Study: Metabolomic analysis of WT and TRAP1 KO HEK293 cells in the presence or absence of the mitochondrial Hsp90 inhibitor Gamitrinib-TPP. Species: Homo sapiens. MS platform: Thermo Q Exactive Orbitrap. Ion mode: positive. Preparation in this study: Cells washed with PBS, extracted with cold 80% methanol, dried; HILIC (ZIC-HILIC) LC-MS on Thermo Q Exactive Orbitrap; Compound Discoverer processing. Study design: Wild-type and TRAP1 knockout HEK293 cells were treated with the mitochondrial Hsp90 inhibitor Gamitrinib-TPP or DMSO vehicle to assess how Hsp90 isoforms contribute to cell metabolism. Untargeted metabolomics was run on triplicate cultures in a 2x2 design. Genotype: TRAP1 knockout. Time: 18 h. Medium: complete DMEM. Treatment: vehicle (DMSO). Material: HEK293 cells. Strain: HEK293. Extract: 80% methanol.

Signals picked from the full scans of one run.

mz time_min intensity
115.123 0.32 4.1e4
152.071 0.65 3.5e4
152.071 0.81 3.8e4
89.115 1.10 2.3e4
242.223 1.14 5.3e4
114.128 1.34 4.0e4
153.052 1.39 1.6e4
175.123 1.43 1.8e4
152.071 1.45 3.6e4
168.946 1.61 2.2e4
161.107 1.77 1.6e4
792.577 1.92 3.3e4
654.332 1.94 7.4e4
766.561 1.94 6.1e4
698.498 1.94 1.9e4
670.467 1.94 1.6e4
663.453 1.96 2.2e5
638.337 1.96 2.1e5
548.301 1.96 1.3e5
621.310 1.96 6.4e4
934.640 1.96 4.8e4
684.202 1.96 4.5e4
685.435 1.96 3.7e4
614.410 1.99 6.4e4
531.274 1.99 6.0e4
758.221 1.99 5.2e4
103.075 1.99 4.3e4
702.463 1.99 3.5e4
101.095 1.99 2.7e4
577.519 1.99 2.5e4
570.385 1.99 2.4e4
556.369 2.01 1.7e5
600.395 2.01 1.6e5
644.421 2.01 9.7e4
512.343 2.01 8.1e4
658.437 2.01 5.7e4
343.212 2.01 5.0e4
152.070 2.01 4.2e4
464.196 2.01 3.9e4
620.436 2.01 3.6e4
793.591 2.01 3.5e4
151.073 2.01 3.4e4
688.608 2.01 2.8e4
438.379 2.01 2.8e4
381.298 2.01 2.8e4
140.057 2.01 2.6e4
84.283 2.01 2.3e4
482.405 2.01 2.2e4
424.363 2.01 2.2e4
660.577 2.01 2.1e4
472.348 2.03 1.4e5
572.364 2.03 1.3e5
119.085 2.03 1.1e5
630.406 2.03 9.2e4
832.584 2.03 8.9e4
514.322 2.03 8.1e4
175.133 2.03 7.4e4
688.447 2.03 4.4e4
452.321 2.03 4.4e4
616.390 2.03 4.3e4
135.067 2.03 3.6e4
412.253 2.03 3.5e4
752.518 2.03 3.1e4
415.342 2.03 3.0e4
397.270 2.03 2.7e4
558.348 2.03 2.7e4
468.389 2.03 2.7e4
399.250 2.03 2.3e4
693.563 2.03 2.0e4
586.379 2.05 2.3e5
396.259 2.05 1.5e5
454.301 2.05 1.4e5
455.334 2.05 1.2e5
450.379 2.05 1.1e5
103.075 2.05 1.1e5
310.259 2.05 1.1e5
834.599 2.05 7.1e4
836.616 2.05 7.0e4
742.637 2.05 6.2e4
794.568 2.05 4.8e4
101.096 2.05 4.7e4
719.562 2.05 4.5e4
299.149 2.05 4.4e4
724.527 2.05 4.2e4
337.258 2.05 4.2e4
488.358 2.05 3.5e4
846.441 2.05 3.4e4
674.432 2.05 3.2e4
81.393 2.05 3.0e4
556.442 2.05 3.0e4
75.100 2.05 2.9e4
796.582 2.05 2.7e4
389.251 2.05 2.2e4
570.458 2.05 2.1e4
153.091 2.05 2.1e4
470.296 2.07 2.4e5
780.553 2.07 2.2e5
756.553 2.07 2.2e5
806.569 2.07 1.8e5
375.214 2.07 1.8e5
746.568 2.07 1.6e5
338.217 2.07 1.5e5
772.584 2.07 1.3e5
704.522 2.07 1.3e5
744.553 2.07 1.2e5
488.300 2.07 8.8e4
794.604 2.07 8.6e4
718.537 2.07 7.8e4
414.306 2.07 7.4e4
398.311 2.07 7.0e4
768.588 2.07 7.0e4
422.347 2.07 6.9e4
766.535 2.07 6.5e4
792.590 2.07 6.2e4
368.228 2.07 6.1e4
88.569 2.07 6.1e4
804.553 2.07 5.8e4
441.207 2.07 5.6e4
714.605 2.07 5.6e4
744.589 2.07 5.1e4
750.541 2.07 4.7e4
395.311 2.07 4.7e4
830.567 2.07 4.5e4
295.118 2.07 4.4e4
576.411 2.07 4.2e4
410.348 2.07 4.2e4
770.568 2.07 4.1e4
532.384 2.07 3.8e4
902.575 2.07 3.6e4
742.536 2.07 3.4e4
390.321 2.07 3.4e4
84.284 2.07 3.2e4
716.522 2.07 3.0e4
428.322 2.07 3.0e4
818.605 2.07 2.7e4
387.310 2.07 2.7e4
536.212 2.07 2.6e4
423.199 2.07 2.6e4
550.629 2.07 2.4e4
716.557 2.07 2.2e4
87.399 2.07 1.8e4
82.182 2.07 1.8e4
387.193 2.09 2.1e5
135.080 2.09 1.8e5
324.202 2.09 1.7e5
768.552 2.09 7.1e4
427.303 2.09 6.6e4
446.253 2.09 6.6e4
352.233 2.09 5.9e4
397.201 2.09 5.8e4
746.604 2.09 5.6e4
79.990 2.09 4.9e4
518.276 2.09 4.7e4
718.572 2.09 4.6e4
176.107 2.09 4.2e4
165.091 2.09 4.1e4
752.557 2.09 4.1e4
766.572 2.09 4.1e4
409.175 2.09 4.1e4
740.522 2.09 4.0e4
84.508 2.09 3.6e4
778.536 2.09 3.1e4
544.360 2.09 3.0e4
526.431 2.09 2.8e4
79.042 2.09 2.2e4
103.801 2.09 2.1e4
409.162 2.09 2.1e4
86.951 2.09 1.9e4
404.207 2.11 2.1e5
404.220 2.11 1.3e5
754.536 2.11 9.2e4
280.175 2.11 9.1e4
458.234 2.11 8.7e4
460.269 2.11 8.2e4
706.537 2.11 5.9e4
474.285 2.11 5.8e4
370.280 2.11 5.0e4
776.580 2.11 4.5e4
457.238 2.11 3.1e4
502.280 2.11 3.0e4
728.521 2.11 2.9e4
211.144 2.11 2.8e4
420.332 2.11 2.3e4
415.174 2.11 2.2e4
387.180 2.13 1.4e5
904.590 2.13 6.4e4
256.190 2.13 5.1e4
263.149 2.13 3.6e4
294.191 2.13 3.3e4
339.220 2.13 2.6e4
476.245 2.13 2.4e4
260.186 2.13 2.3e4
355.063 2.13 2.3e4
788.544 2.13 2.2e4
362.290 2.13 2.1e4
188.176 2.13 1.9e4
171.101 2.13 1.6e4
143.118 2.15 3.8e4
252.159 2.15 3.0e4
313.212 2.15 2.4e4
